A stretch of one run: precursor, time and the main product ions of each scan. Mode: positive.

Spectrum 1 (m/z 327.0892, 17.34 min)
	95.0363 6
	97.0410 9
	112.0641 92
	136.0793 100
	136.1303 5
	137.0823 28
	142.9576 5
	152.0754 7
	152.9616 6
	152.9895 7
	165.0183 8
	177.0173 10
	178.0840 8
	181.9371 5
	190.0794 7
	195.0252 4
	207.1219 6
	227.0961 6
	247.1323 4
	250.1484 4
	270.9427 6
	280.9377 4

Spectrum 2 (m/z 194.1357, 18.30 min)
	107.0638 80
	108.0678 6
	135.0610 100
	136.0665 10

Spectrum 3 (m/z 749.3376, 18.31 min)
	112.0622 26
	175.1047 31
	305.1861 31
	306.0888 31
	348.1185 45
	501.2284 34
	542.1362 30
	555.2025 38
	601.3076 36
	622.1094 37
	627.8049 27
	653.1966 75
	700.8661 35
	717.3719 39
	718.3566 100
	718.8662 99
	719.3553 54
	719.8828 40
	722.3436 41
	731.3541 41
	740.3503 45
	740.8748 62

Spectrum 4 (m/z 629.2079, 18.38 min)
	97.0413 39
	112.0639 6
	152.0759 100
	153.0812 6
	181.0732 4
	309.0748 5
	478.1638 21

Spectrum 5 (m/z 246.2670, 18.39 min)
	102.1042 50
	103.1070 60
	105.0838 52
	106.0974 49
	107.0958 48
	146.0902 44
	158.1061 38
	186.1167 47
	202.2414 100
	228.2653 87
	229.2757 45

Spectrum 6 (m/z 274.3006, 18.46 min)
	102.1042 5
	106.0997 43
	107.0982 9
	120.0609 6
	161.1267 5
	161.8065 8
	197.0999 6
	211.1703 5
	212.2679 8
	220.2357 6
	230.2004 5
	230.2797 27
	231.1059 8
	254.7151 5
	256.2977 100
	257.3094 22

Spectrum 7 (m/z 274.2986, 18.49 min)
	106.0982 100
	112.0348 42
	119.0596 38
	127.0923 33
	130.0487 24
	132.0947 28
	135.0638 23
	137.0791 26
	164.0687 37
	166.1461 24
	175.1360 24
	181.0323 24
	189.1609 35
	229.1113 28
	230.2833 29
	235.9240 25
	255.2855 30
	256.2987 85
	257.0425 25
	257.3024 65

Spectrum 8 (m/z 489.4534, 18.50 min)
	95.0994 5
	132.1187 5
	152.0843 6
	155.1036 6
	158.0602 5
	174.0597 5
	241.0611 6
	259.1504 5
	263.1223 9
	270.1516 5
	277.1098 6
	282.0959 6
	284.1136 6
	327.1968 5
	334.1264 6
	418.7258 5
	426.4103 9
	428.2635 5
	444.4124 100
	445.4115 22
	446.4146 12
	455.8484 5

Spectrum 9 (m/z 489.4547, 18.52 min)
	97.0051 8
	120.9788 6
	123.0528 7
	161.0799 5
	199.0994 8
	208.2430 6
	212.0290 5
	244.1221 8
	264.1246 7
	268.1485 7
	312.2433 6
	332.2546 7
	363.1637 8
	371.0666 7
	426.3895 6
	442.3997 8
	444.4113 100
	445.4120 26
	446.4051 5
	446.4339 6
	447.4164 10
	487.2289 6

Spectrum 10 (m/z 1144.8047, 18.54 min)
	231.1342 12
	256.2565 11
	401.2943 15
	413.3235 17
	496.3683 46
	514.3791 32
	532.4100 26
	595.4462 100
	596.4539 47
	597.4482 19
	613.4609 69
	614.4758 20
	726.5605 50
	727.5552 25
	728.5782 14
	795.5963 43
	796.5888 13
	813.6175 20
	908.6962 66
	909.6944 25
	927.7041 21
	1013.7535 25

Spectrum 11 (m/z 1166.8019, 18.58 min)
	213.1344 49
	391.1060 56
	398.1715 43
	400.0975 66
	467.1887 46
	496.3732 72
	509.2673 44
	539.8920 41
	595.4652 50
	596.4827 58
	613.4462 43
	614.4575 78
	661.3011 46
	727.5642 100
	778.5884 48
	781.7106 66
	795.6022 44
	796.5859 45
	813.5641 61
	908.7275 68
	926.7055 43
	1053.7280 45

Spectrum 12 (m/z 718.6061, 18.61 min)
	95.1000 8
	97.0436 14
	106.0638 8
	113.1101 8
	123.1320 7
	174.0679 13
	247.2750 9
	262.0547 8
	288.1199 7
	299.1783 8
	308.3387 8
	365.1902 9
	427.0681 7
	438.7061 8
	459.1208 8
	484.3086 8
	561.2709 8
	575.5760 9
	577.6006 100
	578.5934 28
	601.3085 8
	601.9120 8

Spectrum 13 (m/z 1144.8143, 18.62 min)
	284.2576 15
	413.3199 15
	496.3713 28
	497.3689 8
	514.3800 21
	532.4050 20
	595.4510 100
	596.4561 26
	597.4580 10
	613.4647 58
	614.4672 21
	726.5624 66
	727.5660 31
	795.5949 28
	796.5939 16
	813.6030 17
	814.6097 11
	908.6906 46
	909.6987 26
	910.6949 8
	926.7134 11
	1013.7532 16

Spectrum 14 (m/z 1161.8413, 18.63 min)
	219.1621 17
	401.2926 17
	496.3694 20
	532.4274 15
	533.4130 16
	595.4549 100
	596.4521 33
	613.4587 62
	614.4642 42
	726.5619 66
	727.5756 30
	795.5906 42
	813.5949 29
	814.6067 21
	908.6875 66
	909.6874 32
	911.7183 15
	926.7112 28
	927.6890 17
	1013.7465 23
	1144.8466 17
	1145.8663 25

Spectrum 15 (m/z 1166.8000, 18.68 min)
	155.0886 25
	190.0990 14
	532.4020 14
	595.4440 100
	596.4719 40
	613.4669 35
	614.4905 24
	615.4600 16
	726.5714 25
	727.5573 31
	728.5623 18
	734.5732 14
	755.5314 18
	795.5981 22
	796.5938 31
	814.5849 20
	814.6131 26
	908.6920 38
	909.6771 25
	910.6928 18
	911.6855 15
	1014.7697 27

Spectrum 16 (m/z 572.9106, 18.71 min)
	132.1202 24
	173.1535 40
	201.1497 32
	213.1157 26
	219.1629 77
	220.1675 9
	231.1268 12
	256.2613 100
	282.2125 11
	284.2612 61
	285.2602 18
	312.1930 23
	314.2508 12
	330.2099 13
	383.2788 16
	401.2918 15
	413.3181 29
	419.3047 15
	496.3679 34
	512.3397 12
	514.3913 9
	532.3998 10

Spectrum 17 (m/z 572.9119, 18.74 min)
	132.1175 13
	155.1396 8
	173.1512 39
	183.1338 7
	201.1505 32
	213.1158 25
	219.1603 47
	256.2619 100
	257.2651 16
	284.2599 39
	285.2632 13
	288.1891 8
	312.1916 16
	314.2500 10
	330.2133 8
	381.2307 8
	383.2758 11
	401.2906 12
	413.3259 12
	494.3286 8
	496.3757 15
	497.3633 8

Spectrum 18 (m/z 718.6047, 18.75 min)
	109.1153 11
	239.2665 5
	265.2831 8
	308.3362 9
	339.3489 4
	575.5729 11
	577.5935 100
	578.6031 38
	579.6040 13
	580.5910 5

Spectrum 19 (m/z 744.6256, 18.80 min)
	97.0794 7
	120.0944 8
	149.1607 7
	155.0959 9
	189.1298 6
	212.0892 6
	235.1423 12
	236.1426 7
	255.0628 6
	264.8752 8
	301.2033 6
	302.1636 9
	371.1834 9
	417.2090 11
	425.2629 6
	518.2734 6
	538.3830 7
	564.2786 12
	594.9249 7
	603.6160 100
	604.6181 38
	605.6271 17

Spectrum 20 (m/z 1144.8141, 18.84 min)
	284.2593 17
	413.3213 15
	496.3701 29
	497.3688 9
	514.3820 24
	532.4064 22
	595.4496 100
	596.4541 33
	597.4579 9
	613.4646 62
	614.4653 20
	726.5618 64
	727.5646 28
	795.5948 28
	796.5976 13
	813.6066 26
	814.6097 9
	908.6896 47
	909.6951 27
	910.6960 9
	926.7073 10
	1013.7452 16

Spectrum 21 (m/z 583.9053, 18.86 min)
	132.1195 14
	173.1517 19
	201.1492 16
	219.1615 35
	231.1239 8
	256.2602 100
	257.2696 19
	258.2704 7
	281.1504 6
	284.2577 46
	288.1911 7
	289.1916 6
	312.1953 9
	378.7601 6
	413.3267 8
	441.2827 6
	441.3107 8
	442.2862 12
	496.3776 18
	514.3967 6
	554.4006 6
	558.0874 12

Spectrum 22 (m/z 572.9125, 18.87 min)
	132.1190 28
	173.1502 25
	201.1503 38
	213.1140 24
	219.1625 63
	220.1680 13
	238.2466 7
	256.2611 100
	257.2650 21
	284.2614 61
	285.2641 14
	288.1905 10
	312.1979 21
	314.2503 9
	330.2094 14
	383.2825 16
	401.2947 14
	413.3153 18
	494.3268 8
	496.3702 22
	512.3436 11
	514.3793 13

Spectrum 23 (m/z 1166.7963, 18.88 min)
	496.3676 36
	514.3835 27
	533.4122 19
	595.4467 67
	596.4558 56
	597.4501 46
	613.4654 100
	614.4642 42
	615.4658 20
	726.5602 61
	727.5656 56
	728.5650 39
	796.5992 39
	814.6176 31
	908.6973 56
	909.6984 51
	910.6972 40
	926.7067 20
	927.7180 23
	1014.7607 29
	1015.7384 22
	1145.8810 26

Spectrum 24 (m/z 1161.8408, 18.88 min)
	284.2591 14
	496.3690 21
	514.3860 23
	532.4066 38
	595.4473 100
	596.4503 47
	597.4569 11
	613.4634 81
	614.4614 28
	726.5589 79
	727.5622 36
	795.5912 48
	796.5933 19
	813.6098 30
	814.6100 17
	908.6899 72
	909.6955 45
	926.7069 45
	927.7036 20
	1013.7431 36
	1014.7542 16
	1144.8615 21

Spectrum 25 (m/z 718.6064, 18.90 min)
	239.2688 7
	265.2878 8
	575.5816 10
	577.5964 100
	578.5974 37
	579.6042 17

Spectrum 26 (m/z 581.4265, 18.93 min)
	132.1203 9
	173.1516 14
	185.1169 6
	201.1488 9
	213.1157 12
	219.1648 35
	256.2614 100
	257.2702 19
	266.2401 6
	284.2597 64
	285.2608 13
	288.1906 10
	294.1797 6
	312.1953 8
	330.2060 9
	365.2812 6
	401.2947 6
	413.3248 12
	441.2976 8
	496.3715 17
	514.3754 8
	532.4045 6

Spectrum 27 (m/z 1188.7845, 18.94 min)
	99.0576 61
	220.9500 56
	256.1969 48
	256.2694 51
	269.1463 51
	347.1390 53
	500.1124 50
	563.5823 65
	607.3342 49
	814.6200 54
	908.7046 61
	909.6895 47
	1145.8212 48
	1166.8257 100
	1166.8936 57
	1167.8436 96
	1168.8849 50
	1183.8054 57
	1183.8503 48
	1184.8209 68
	1184.9049 55
	1185.8154 99

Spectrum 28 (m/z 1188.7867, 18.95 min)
	152.0782 48
	173.1202 51
	184.9592 45
	219.1693 46
	253.1640 49
	595.4650 50
	595.5292 47
	602.2736 58
	605.9529 63
	614.4810 46
	677.4284 60
	774.4727 47
	813.6339 49
	908.7568 57
	1115.5851 54
	1144.8115 59
	1166.8280 51
	1167.8547 100
	1183.8280 51
	1184.8170 68
	1184.9254 57
	1185.8232 99

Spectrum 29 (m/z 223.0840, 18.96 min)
	128.0809 24
	147.0380 19
	149.1042 26
	152.0351 21
	189.0139 24
	190.0546 17
	191.0229 100
	192.0212 30
	195.1247 18
	207.0621 48
	209.0416 83

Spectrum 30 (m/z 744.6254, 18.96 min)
	140.0952 6
	149.1541 5
	164.0256 8
	170.0679 5
	205.0817 7
	245.1219 10
	246.1302 6
	265.2961 13
	266.2931 6
	284.1298 6
	303.1578 5
	307.2272 6
	308.3411 6
	332.7383 5
	355.2506 5
	356.1980 6
	417.2065 5
	603.6149 100
	604.6204 60
	605.6326 22
	606.6308 8
	697.5673 5

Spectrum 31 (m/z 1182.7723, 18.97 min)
	186.1277 24
	235.1383 20
	241.2011 25
	287.1752 22
	319.1792 23
	348.1786 26
	364.0798 23
	381.3581 20
	465.2167 21
	496.4014 28
	527.3422 23
	595.4415 34
	601.1780 21
	613.4662 25
	625.3790 20
	627.2360 23
	908.7026 26
	972.4987 23
	1127.2251 20
	1166.8439 100
	1167.8531 71
	1168.8557 39

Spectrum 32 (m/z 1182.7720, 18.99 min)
	155.1370 29
	269.1893 38
	347.1367 24
	381.3145 23
	419.2418 23
	480.3739 28
	551.3156 27
	561.4048 26
	577.6033 36
	578.6031 28
	594.4262 31
	605.5640 28
	606.3972 32
	619.3012 24
	684.8777 28
	764.6143 28
	887.2968 30
	889.4216 26
	1166.8246 64
	1166.8822 36
	1167.8306 100
	1169.8811 25

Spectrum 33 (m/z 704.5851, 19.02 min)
	109.1122 10
	123.1357 6
	137.1151 7
	137.1542 7
	237.2519 9
	238.2727 6
	253.2861 6
	270.2800 13
	282.2079 6
	296.3403 8
	311.2870 6
	325.3233 6
	339.3355 11
	356.3023 7
	377.3518 5
	407.2605 6
	445.2707 11
	561.5627 22
	563.5793 100
	564.5789 38
	565.5908 24
	595.4382 12

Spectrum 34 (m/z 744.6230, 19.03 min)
	95.0960 7
	109.1172 9
	111.0941 9
	121.1149 9
	123.1352 5
	135.1351 12
	151.1702 7
	205.2304 8
	247.2817 7
	256.2987 5
	265.2911 17
	308.3401 11
	309.1791 5
	319.1838 7
	321.3125 5
	339.3377 5
	355.1869 8
	577.5902 5
	600.6025 6
	603.6164 100
	604.6209 70
	605.6212 30

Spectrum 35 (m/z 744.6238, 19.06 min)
	96.1054 5
	109.1131 6
	123.1300 5
	149.1514 9
	163.1772 6
	164.0303 6
	171.0922 5
	247.2751 5
	265.2888 8
	266.2875 5
	308.3024 6
	308.3396 15
	309.1721 8
	309.3463 5
	339.3400 8
	353.3566 7
	488.3404 5
	603.6145 100
	604.6151 35
	605.6311 20
	606.6277 6
	730.4210 5

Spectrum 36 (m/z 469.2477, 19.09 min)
	125.0934 84
	138.1162 61
	141.1024 79
	147.0358 70
	149.1154 51
	152.0780 100
	168.0641 84
	173.1027 97
	217.1403 54
	225.0676 73
	248.1964 56
	253.0991 74
	288.1656 76
	295.1482 55
	298.1503 67
	309.1830 62
	336.2625 67
	349.0767 65
	401.2554 52
	409.3290 57
	423.2521 58
	436.2655 76

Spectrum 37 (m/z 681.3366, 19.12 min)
	147.1352 14
	173.1045 26
	223.1189 17
	270.2779 59
	287.1877 35
	313.3212 31
	352.7016 19
	380.3943 14
	391.2623 14
	424.3500 14
	437.2440 14
	451.2470 14
	452.2963 15
	537.5545 52
	538.5637 50
	540.2341 14
	545.3307 24
	546.3506 19
	591.3596 100
	592.3556 35
	635.3587 30
	679.5532 19

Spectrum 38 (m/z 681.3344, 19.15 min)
	111.0225 22
	115.0929 53
	125.0775 19
	138.1529 22
	239.0907 19
	251.1523 19
	267.1456 19
	270.2745 67
	313.3195 26
	349.1966 22
	355.1172 20
	355.2877 25
	368.2597 27
	432.2954 23
	537.5643 57
	538.5612 27
	589.3436 28
	591.3607 100
	592.3601 39
	593.3530 35
	635.3497 31
	679.5587 22

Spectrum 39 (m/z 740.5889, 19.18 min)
	95.0994 10
	96.1066 8
	101.0729 7
	120.9812 9
	135.1376 7
	137.0739 12
	146.0133 8
	151.1695 10
	164.0309 57
	177.1074 7
	265.2852 23
	328.0986 7
	400.2380 7
	441.3048 10
	577.6005 28
	578.5989 12
	599.5911 32
	600.5817 17
	601.5997 14
	603.6144 100
	697.5686 31
	698.5668 14

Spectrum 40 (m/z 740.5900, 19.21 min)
	120.9824 14
	164.0287 85
	179.1312 9
	184.0763 8
	197.1037 10
	237.1417 14
	265.2868 11
	281.1439 8
	308.3330 9
	339.3360 8
	396.3180 11
	421.1702 9
	433.2436 9
	577.5925 56
	577.6873 8
	578.6159 19
	599.5820 62
	600.5957 23
	601.6081 11
	603.6168 100
	697.5732 41
	698.5822 15

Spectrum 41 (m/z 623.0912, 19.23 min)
	126.0090 5
	269.9716 5
	289.9832 7
	290.9695 5
	329.9964 5
	331.9973 17
	352.0064 11
	353.9986 6
	394.0229 27
	396.0168 5
	414.0325 16
	416.0287 13
	417.0056 5
	456.0514 24
	458.0421 7
	476.0591 26
	478.0531 41
	479.0530 6
	540.0794 100
	541.0803 13
	558.0923 32
	559.0940 6

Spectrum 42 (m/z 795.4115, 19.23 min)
	115.0867 18
	132.0840 20
	135.1402 23
	199.1777 21
	222.9264 26
	251.0426 25
	275.0027 18
	276.0315 22
	327.2445 19
	345.0608 20
	349.1281 17
	368.2493 19
	412.2747 20
	480.3467 19
	499.3269 22
	703.4434 22
	705.4393 100
	706.4344 18
	721.2092 18
	749.4218 25
	750.4382 28
	791.6738 19

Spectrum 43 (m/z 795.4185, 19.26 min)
	107.0949 52
	138.1159 70
	179.1327 100
	196.0417 62
	251.1606 51
	263.1347 68
	277.2156 51
	295.0849 73
	320.2306 58
	336.2842 51
	402.2936 52
	417.2805 54
	438.2184 54
	479.3218 54
	505.3474 52
	509.2185 59
	575.5886 52
	705.4216 61
	705.4774 66
	749.4340 64
	759.6809 63
	776.4785 72

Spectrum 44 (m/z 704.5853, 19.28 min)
	123.0595 6
	135.1378 6
	237.2527 7
	239.2639 4
	270.2798 6
	271.1336 4
	285.0366 4
	357.1278 4
	549.5469 4
	561.5588 9
	562.5714 6
	563.5796 100
	564.5798 23
	565.6024 11
	701.4661 4
	702.5646 4

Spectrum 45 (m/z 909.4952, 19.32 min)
	123.0556 20
	132.0836 90
	133.0903 21
	140.9947 22
	170.1552 25
	171.1209 20
	179.2048 20
	226.0736 21
	288.1923 21
	291.2582 21
	293.1985 22
	328.1400 24
	346.1336 23
	371.3027 19
	381.1336 20
	432.3006 23
	551.5754 38
	555.0926 20
	577.5971 22
	603.6215 100
	639.6002 20
	819.5275 37

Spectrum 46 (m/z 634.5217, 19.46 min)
	103.0555 23
	109.1190 33
	135.1041 23
	159.0525 24
	175.1758 36
	197.1153 25
	268.2053 24
	270.1964 26
	319.2861 22
	321.2806 100
	322.2879 48
	323.1827 39
	338.1505 33
	349.1893 27
	351.2639 23
	376.1323 26
	380.2907 88
	381.2956 27
	577.2647 24
	594.3917 26
	616.5530 25
	632.6424 26

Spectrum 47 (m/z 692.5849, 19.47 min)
	239.2676 8
	282.3177 10
	313.3198 7
	549.5596 29
	550.5622 12
	551.5770 100
	552.5789 37
	553.5842 6
	634.5744 5

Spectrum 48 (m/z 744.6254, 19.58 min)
	149.1530 6
	161.1584 4
	164.0280 6
	265.2876 10
	578.5972 7
	579.6035 5
	603.6140 100
	604.6210 42
	605.6308 15
	698.5795 4
	741.6337 5
	744.6356 5

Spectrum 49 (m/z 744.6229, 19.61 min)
	120.9831 7
	245.1216 7
	247.2793 7
	265.2873 10
	294.3223 5
	308.3420 5
	339.3596 5
	578.6068 5
	579.6066 6
	600.5735 5
	603.6170 100
	604.6187 35
	605.6238 23
	741.6181 7
	742.6299 7

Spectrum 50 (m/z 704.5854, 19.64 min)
	109.1162 9
	123.0626 8
	123.1343 11
	151.1689 7
	165.1880 13
	169.1097 7
	235.1689 6
	239.2701 10
	249.0258 7
	270.2837 8
	280.2953 8
	299.1099 9
	301.2090 6
	355.1268 7
	360.0906 7
	561.5687 9
	562.5582 8
	563.5792 100
	564.5728 38
	565.5982 13
	566.5999 8
	567.5730 7

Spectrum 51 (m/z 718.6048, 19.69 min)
	109.1166 4
	239.2683 5
	265.2890 5
	313.3055 5
	339.3332 5
	577.5989 100
	578.6002 42
	579.6034 15

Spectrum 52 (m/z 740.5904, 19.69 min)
	95.0993 15
	109.1171 16
	120.9832 12
	135.1381 9
	138.9924 11
	164.0278 75
	242.1607 13
	265.2859 12
	309.3408 12
	371.2317 11
	425.2719 10
	441.3075 9
	451.3496 10
	577.5992 63
	578.6107 32
	599.5887 65
	600.5753 10
	601.5867 14
	603.6149 100
	681.3639 9
	697.5676 20
	698.5798 25

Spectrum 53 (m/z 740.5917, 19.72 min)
	120.9836 59
	141.0744 11
	151.1013 9
	164.0302 81
	185.1006 19
	242.1660 14
	247.2751 17
	265.2939 23
	381.2534 9
	427.2856 9
	441.2971 23
	558.6100 9
	577.5964 100
	578.5951 24
	597.5499 14
	599.5773 56
	600.5883 32
	601.5949 16
	603.6099 83
	697.5685 41
	737.5831 13
	738.6036 13

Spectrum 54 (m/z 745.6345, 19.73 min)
	97.1139 5
	109.1145 7
	197.1034 4
	235.1404 5
	247.2728 6
	265.2867 20
	308.3369 8
	339.3289 8
	578.4977 4
	578.6089 4
	603.6180 100
	604.6186 37
	605.6200 16

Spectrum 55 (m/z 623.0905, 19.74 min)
	126.0066 6
	287.9856 6
	289.9814 11
	332.0009 13
	333.9970 5
	352.0098 11
	352.9925 6
	354.0087 5
	374.0139 5
	392.0320 4
	394.0247 30
	414.0350 12
	416.0330 13
	456.0493 19
	458.0425 5
	476.0584 18
	478.0537 41
	479.0439 4
	540.0789 100
	541.0804 13
	558.0928 34
	559.1002 4

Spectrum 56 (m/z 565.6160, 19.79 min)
	109.1156 8
	134.9237 8
	139.0200 7
	153.0784 11
	179.1780 8
	237.1398 8
	245.1171 8
	281.3316 17
	282.3176 100
	283.3188 10
	284.2548 10
	295.9701 10
	299.3477 15
	309.2185 8
	309.3781 12
	310.3551 87
	311.3577 22
	312.9694 10
	358.2763 7
	424.3055 8
	562.4341 8
	563.3884 9

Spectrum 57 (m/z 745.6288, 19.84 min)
	107.1040 4
	115.0912 7
	123.0558 5
	131.0260 5
	147.1358 4
	149.1516 7
	151.1705 7
	205.2215 5
	236.2173 5
	247.2785 5
	265.2922 9
	279.1630 4
	308.3364 6
	322.3460 4
	579.6038 9
	601.5901 7
	603.6153 100
	604.6253 34
	605.6324 23
	606.6197 6
	742.6376 5
	743.6668 4

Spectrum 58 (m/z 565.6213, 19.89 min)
	111.0964 7
	156.1260 7
	173.1572 7
	180.0589 7
	219.1254 7
	281.3356 23
	282.3160 65
	283.3233 18
	284.2621 8
	299.3433 22
	309.3740 15
	310.3522 100
	311.3547 18
	313.9791 7
	315.9847 7
	327.3860 17
	339.9661 8
	357.1411 8
	357.9748 6
	360.3733 7
	477.2717 16
	563.3308 7

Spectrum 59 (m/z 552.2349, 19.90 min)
	148.1090 14
	163.1770 7
	181.1040 8
	223.0968 18
	225.0759 16
	229.0824 15
	252.0533 8
	279.9692 24
	280.9705 10
	281.9869 23
	282.9830 10
	283.9845 12
	295.3125 9
	297.1207 8
	297.9950 10
	306.1142 8
	355.1190 10
	356.1143 15
	508.2680 9
	550.2655 23
	550.4152 7
	550.7028 100

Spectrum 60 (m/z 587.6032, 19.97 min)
	121.0073 37
	137.1419 38
	177.0250 43
	197.1246 41
	205.0743 38
	237.0041 100
	237.0699 37
	263.0538 41
	268.9991 36
	292.2469 41
	303.2863 39
	305.2743 41
	320.9626 43
	325.1108 38
	359.2144 43
	438.2668 43
	475.3161 37
	497.2256 34
	524.2720 40
	529.0617 37
	558.0831 52
	571.0914 36

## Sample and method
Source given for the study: Colostethus panamansis
Mass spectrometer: maXis
Medium: R2A broth
Setting: dorsal skin
Extract: ethyl acetate
Data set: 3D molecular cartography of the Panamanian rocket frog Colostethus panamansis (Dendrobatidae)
